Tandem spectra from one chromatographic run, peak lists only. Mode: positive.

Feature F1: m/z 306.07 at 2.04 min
111.0443 [4.5]
123.0442 [70.1]
124.0477 [10.6]
139.0390 [4.7]
149.0234 [97.6]
150.0265 [16.3]
151.0394 [4.7]
153.0182 [100.0]
154.0216 [14.2]
161.0233 [8.7]
167.0339 [21.7]
168.0372 [4.1]
195.0290 [10.9]
213.0546 [8.6]
231.0652 [80.6]
232.0686 [24.4]
241.0497 [9.2]
259.0601 [27.6]
260.0635 [9.5]
287.0551 [5.9]

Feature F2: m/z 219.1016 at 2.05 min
129.0701 [13.3]
131.0857 [27.8]
134.9562 [5.5]
141.0699 [15.7]
144.0568 [3.4]
150.9511 [3.7]
157.0649 [20.1]
158.0727 [5.4]
159.0804 [27.1]
160.0517 [3.1]
161.0963 [4.2]
163.0752 [3.1]
169.0645 [12.6]
170.0721 [5.3]
174.0676 [47.5]
175.0752 [12.1]
186.0674 [10.3]
188.0832 [3.4]
189.0910 [100.0]
190.0946 [9.5]
191.1065 [4.1]
192.9627 [6.7]
201.0909 [38.9]
219.1015 [45.2]

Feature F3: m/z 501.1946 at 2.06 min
64.0583 [2.5]
64.0621 [4.4]
151.8979 [0.5]
194.1179 [0.8]
207.0983 [0.5]
268.1199 [0.5]
317.0840 [3.5]
369.1516 [14.0]
370.1558 [2.0]
501.1942 [100.0]

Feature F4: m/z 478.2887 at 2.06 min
317.0655 [3.8]
347.0385 [4.2]
460.2780 [100.0]
461.2820 [19.8]
478.2897 [17.1]

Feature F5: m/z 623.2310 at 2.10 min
95.0106 [3.4]
113.0213 [4.9]
185.0421 [7.6]
193.0863 [5.4]
201.0373 [8.2]
203.0524 [23.4]
211.0960 [6.3]
219.0625 [6.3]
232.0701 [11.2]
233.0777 [9.7]
234.0860 [100.0]
235.0921 [15.3]
413.1573 [26.6]
414.1592 [3.7]
604.4020 [3.6]
623.2302 [4.6]

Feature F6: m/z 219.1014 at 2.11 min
129.0699 [13.0]
131.0855 [24.9]
141.0698 [15.2]
157.0646 [18.2]
158.0724 [7.0]
159.0803 [28.1]
161.0961 [4.0]
169.0645 [13.5]
170.0723 [5.2]
174.0674 [47.7]
175.0746 [10.8]
186.0675 [10.4]
189.0909 [100.0]
190.0943 [10.5]
191.1065 [5.6]
201.0909 [41.1]
202.0940 [4.5]
219.1014 [43.2]

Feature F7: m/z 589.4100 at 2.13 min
588.4097 [100.0]
589.4126 [83.5]

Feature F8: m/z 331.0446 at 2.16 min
271.0235 [14.5]
299.0185 [100.0]
300.0225 [13.7]
316.0212 [50.9]
317.0251 [4.9]
331.0447 [58.6]

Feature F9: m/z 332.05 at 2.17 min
253.0126 [3.3]
271.0234 [17.5]
272.0270 [5.4]
299.0185 [100.0]
300.0220 [40.2]
301.0254 [4.5]
316.0211 [52.7]
317.0245 [20.1]
332.0479 [22.6]

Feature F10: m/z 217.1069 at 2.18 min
55.0550 [10.4]
61.0113 [5.2]
64.9742 [6.6]
83.0496 [19.9]
85.0652 [5.4]
87.0445 [5.1]
89.0238 [3.7]
89.0602 [10.0]
101.0600 [13.4]
111.0442 [64.6]
112.0478 [4.2]
127.0754 [8.6]
129.0546 [13.9]
155.0701 [100.0]
156.0738 [7.7]
157.0108 [30.5]
173.0807 [44.1]
174.0838 [3.1]
217.1061 [27.6]

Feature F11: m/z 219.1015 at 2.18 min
129.0698 [14.3]
131.0855 [27.1]
141.0697 [16.3]
157.0647 [18.8]
158.0725 [5.0]
159.0803 [27.1]
161.0963 [3.1]
169.0646 [14.0]
170.0723 [5.8]
174.0674 [43.6]
175.0746 [11.2]
186.0672 [12.7]
188.0827 [3.4]
189.0909 [100.0]
190.0941 [8.7]
191.1063 [6.3]
201.0909 [39.8]
202.0943 [4.3]
219.1013 [41.9]

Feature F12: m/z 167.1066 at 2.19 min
55.0185 [13.7]
55.0549 [10.5]
57.0341 [4.8]
67.0548 [4.5]
69.0705 [24.1]
71.0497 [18.5]
79.0547 [19.3]
81.0704 [13.0]
83.0496 [8.2]
91.0546 [3.5]
93.0702 [29.8]
95.0859 [11.0]
97.0651 [78.2]
98.0683 [3.3]
105.0702 [8.1]
107.0858 [100.0]
108.0891 [5.6]
109.0650 [3.2]
113.0599 [26.5]
121.1013 [26.4]
123.0806 [11.9]
125.0598 [7.6]
125.0961 [7.1]
131.0856 [6.7]
139.1117 [40.2]
140.1149 [3.4]
149.0960 [34.3]
167.1066 [31.5]

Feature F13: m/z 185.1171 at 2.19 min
55.0185 [6.5]
55.0549 [13.2]
67.0549 [5.1]
69.0705 [22.7]
71.0497 [17.6]
79.0547 [12.3]
81.0704 [6.1]
83.0495 [3.8]
85.0654 [3.6]
87.0445 [30.1]
93.0703 [25.1]
95.0859 [11.5]
97.0651 [39.4]
99.0444 [3.9]
105.0700 [3.7]
107.0858 [33.6]
111.0443 [4.4]
113.0599 [100.0]
114.0633 [4.3]
115.0392 [9.7]
121.1013 [35.8]
125.0599 [5.9]
125.0962 [48.5]
131.0855 [7.7]
139.1117 [75.0]
140.1151 [4.5]
149.0960 [15.6]
167.1066 [18.1]
185.1165 [3.3]

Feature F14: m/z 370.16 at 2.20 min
114.0915 [1.5]
139.1117 [1.2]
159.0234 [1.5]
185.0421 [11.8]
187.0179 [1.3]
207.0992 [26.5]
208.1028 [6.9]
227.0861 [4.5]
245.0963 [3.1]
251.0862 [1.3]
253.1011 [1.3]
269.0963 [3.7]
277.1012 [3.0]
295.1122 [4.1]
323.1095 [1.1]
370.1555 [100.0]

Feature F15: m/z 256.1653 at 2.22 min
69.0704 [22.0]
114.0663 [100.0]
115.0699 [3.1]
130.0611 [19.4]
156.0766 [79.1]
157.0798 [3.2]
170.0921 [22.8]
188.1030 [10.7]

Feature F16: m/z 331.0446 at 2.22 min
271.0234 [15.2]
299.0184 [100.0]
300.0223 [13.1]
316.0212 [49.3]
317.0251 [5.8]
331.0446 [54.5]

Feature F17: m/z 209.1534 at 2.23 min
63.9238 [4.0]
63.9276 [6.9]
69.0341 [10.0]
69.0704 [4.8]
71.0496 [3.1]
81.0340 [11.6]
81.0704 [5.4]
93.0703 [3.8]
95.0495 [7.9]
95.0859 [7.4]
107.0858 [9.0]
109.0650 [11.5]
109.1013 [4.0]
121.1012 [15.7]
123.0807 [7.4]
123.1169 [6.5]
133.1012 [4.6]
137.0959 [3.3]
142.0974 [9.9]
147.1169 [4.3]
149.0596 [3.8]
149.0959 [11.9]
149.1324 [8.0]
151.1118 [12.4]
165.1273 [100.0]
166.1311 [8.9]
185.9276 [4.2]
191.1428 [5.4]
203.9383 [14.4]
209.1535 [17.6]

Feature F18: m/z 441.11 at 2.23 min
55.9351 [6.6]
69.0704 [4.1]
71.9300 [5.2]
72.9375 [7.2]
81.0701 [3.2]
90.9482 [7.4]
109.1010 [4.0]
113.1076 [4.4]
114.0915 [100.0]
115.0952 [5.0]
131.9504 [6.6]
132.1016 [4.6]
141.9711 [8.5]
143.9875 [4.5]
168.9576 [5.1]
169.9662 [33.2]
171.0103 [6.7]
171.9819 [4.5]
184.0182 [3.9]
186.9691 [19.4]
187.9772 [33.3]
197.9606 [4.2]
199.9756 [4.3]
204.9798 [15.1]
215.9718 [5.3]
228.1594 [17.2]
238.0290 [16.7]
239.0375 [4.3]
240.0425 [3.7]
256.0376 [9.2]
257.0457 [6.3]
270.0580 [4.1]
274.0471 [4.4]
298.0516 [5.5]
311.0585 [17.4]

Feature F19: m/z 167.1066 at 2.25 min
55.0185 [5.7]
55.0549 [6.0]
69.0705 [17.8]
71.0497 [6.1]
79.0547 [19.8]
81.0704 [5.0]
83.0496 [15.4]
91.0547 [3.5]
93.0703 [20.4]
95.0859 [7.7]
97.0651 [20.8]
99.0444 [3.7]
105.0701 [8.8]
107.0858 [100.0]
108.0891 [5.6]
111.0444 [5.0]
113.0599 [5.4]
121.1013 [23.4]
123.0805 [5.8]
125.0598 [3.5]
125.0964 [3.4]
131.0855 [5.9]
139.1117 [17.9]
149.0961 [29.6]
167.1067 [23.0]

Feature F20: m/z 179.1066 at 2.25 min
59.0499 [1.8]
91.0546 [3.6]
93.0703 [11.8]
95.0494 [2.6]
105.0702 [7.7]
107.0858 [30.1]
108.0890 [1.9]
109.1013 [2.4]
119.0859 [3.7]
121.0649 [5.2]
123.0441 [1.9]
123.1171 [2.0]
133.1012 [54.2]
134.1045 [3.7]
134.9561 [3.9]
135.1169 [3.0]
137.0596 [2.3]
137.0960 [2.6]
150.9510 [2.1]
151.1118 [3.0]
161.0960 [25.6]
162.0996 [2.2]
179.1066 [100.0]

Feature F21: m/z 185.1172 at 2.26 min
55.0186 [11.7]
55.0550 [18.9]
67.0548 [7.3]
69.0705 [66.6]
71.0497 [21.9]
73.0289 [6.2]
79.0548 [23.3]
81.0704 [9.8]
83.0497 [16.4]
85.0289 [16.1]
87.0445 [28.0]
91.0546 [6.7]
93.0703 [41.2]
95.0860 [16.1]
97.0651 [47.6]
99.0443 [19.7]
101.0238 [19.6]
105.0702 [13.4]
107.0858 [100.0]
108.0890 [7.6]
111.0445 [18.2]
113.0600 [87.9]
115.0392 [10.0]
117.9796 [5.9]
121.1014 [47.9]
123.0805 [5.9]
125.0600 [10.5]
125.0961 [38.2]
131.0859 [10.4]
139.0741 [8.8]
139.1118 [79.0]
140.1153 [6.8]
149.0960 [31.8]
167.1067 [22.2]

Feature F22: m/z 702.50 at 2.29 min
64.2337 [1.9]
702.4966 [100.0]

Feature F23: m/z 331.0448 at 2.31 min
114.0916 [3.0]
271.0236 [14.0]
299.0187 [100.0]
300.0228 [12.0]
316.0215 [49.9]
317.0248 [5.5]
331.0449 [54.2]

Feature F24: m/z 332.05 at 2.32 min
271.0238 [17.8]
272.0273 [5.6]
299.0188 [100.0]
300.0223 [40.0]
301.0259 [3.9]
316.0215 [52.1]
317.0248 [19.8]
332.0483 [22.9]

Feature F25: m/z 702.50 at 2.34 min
63.7705 [4.7]
63.7734 [1.2]
702.4974 [100.0]

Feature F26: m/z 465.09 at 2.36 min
299.0185 [17.6]
300.0219 [37.2]
301.0243 [10.1]
301.0701 [3.2]
302.0737 [7.4]
316.0211 [5.2]
317.0244 [12.4]
318.0267 [3.2]
331.0447 [39.7]
332.0480 [100.0]
333.0500 [34.3]

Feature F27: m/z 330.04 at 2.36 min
271.0235 [14.0]
299.0185 [100.0]
315.0134 [5.9]
316.0212 [50.9]
330.0368 [4.4]

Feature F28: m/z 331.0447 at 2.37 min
271.0237 [14.2]
299.0186 [100.0]
300.0226 [11.4]
316.0213 [51.0]
317.0248 [4.5]
331.0448 [54.2]

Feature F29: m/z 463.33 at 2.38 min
299.0186 [31.8]
300.0224 [4.9]
301.0707 [6.7]
316.0214 [9.5]
331.0449 [100.0]
332.0483 [15.9]
463.3254 [48.9]

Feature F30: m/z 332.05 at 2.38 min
271.0236 [18.0]
272.0268 [4.8]
299.0185 [100.0]
300.0221 [38.2]
301.0252 [4.0]
316.0212 [52.6]
317.0246 [18.0]
332.0480 [21.4]

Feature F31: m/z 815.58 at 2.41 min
64.0404 [7.1]
160.8337 [0.5]
784.4316 [0.6]
815.5816 [100.0]

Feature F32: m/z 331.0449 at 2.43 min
63.9875 [5.0]
114.0919 [4.0]
271.0245 [14.3]
299.0197 [100.0]
300.0237 [11.6]
316.0224 [50.0]
317.0259 [4.6]
331.0461 [55.7]

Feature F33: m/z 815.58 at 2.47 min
65.5894 [1.3]
486.7014 [0.6]
815.5812 [100.0]

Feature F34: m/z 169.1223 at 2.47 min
63.9740 [4.3]
67.0550 [5.1]
71.0498 [36.4]
71.0862 [49.0]
81.0704 [14.4]
99.0808 [37.9]
141.1274 [100.0]
142.1309 [6.8]

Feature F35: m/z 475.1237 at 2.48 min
85.0288 [3.6]
103.0394 [3.2]
271.0596 [5.0]
283.0599 [64.3]
284.0644 [10.6]
295.0602 [36.7]
296.0635 [4.4]
297.0753 [7.8]
309.0753 [5.5]
311.0554 [7.2]
313.0705 [100.0]
314.0738 [13.5]
323.0912 [11.5]
325.0704 [7.3]
333.0755 [3.2]
337.0705 [23.1]
338.0733 [4.4]
343.0810 [11.2]
351.0861 [7.9]
361.0710 [5.8]
379.0811 [22.3]
397.0913 [10.5]
415.1035 [3.6]
439.1021 [12.8]

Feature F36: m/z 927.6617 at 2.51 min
927.6617 [100.0]

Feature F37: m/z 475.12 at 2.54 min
85.0290 [4.0]
96.0810 [4.6]
103.0392 [4.2]
114.0916 [55.1]
209.1645 [7.4]
226.1909 [4.1]
228.1595 [9.4]
271.0601 [5.1]
283.0601 [66.7]
284.0631 [6.5]
295.0595 [19.1]
309.0751 [26.4]
313.0706 [100.0]
314.0744 [12.4]
323.0916 [43.8]
324.0952 [7.9]
333.0760 [13.0]
337.0705 [40.2]
338.0717 [4.2]
351.0867 [11.8]
361.0702 [29.2]
379.0812 [65.1]
380.0854 [8.2]

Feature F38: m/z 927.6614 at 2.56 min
927.6608 [100.0]

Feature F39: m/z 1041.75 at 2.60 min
1040.7456 [81.3]
1041.7480 [100.0]

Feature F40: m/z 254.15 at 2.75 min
60.0815 [5.5]
69.0705 [13.6]
72.0814 [100.0]
81.0704 [12.9]
98.0967 [5.9]
123.1170 [23.7]
128.0455 [82.3]
140.0819 [4.4]
154.0977 [5.0]

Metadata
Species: Euphorbiaceae
Acquired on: Q-Exactive Plus
Preparation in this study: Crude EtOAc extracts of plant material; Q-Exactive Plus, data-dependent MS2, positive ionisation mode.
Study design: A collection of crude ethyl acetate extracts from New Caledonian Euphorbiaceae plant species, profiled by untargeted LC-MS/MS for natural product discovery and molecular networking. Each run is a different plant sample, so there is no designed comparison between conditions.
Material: plant crude extract
Setting: New Caledonia
Extract: ethyl acetate
Method: Q-Exactive Plus, ddMS2, positive mode
Project: New Caledonian Euphorbiaceae part1
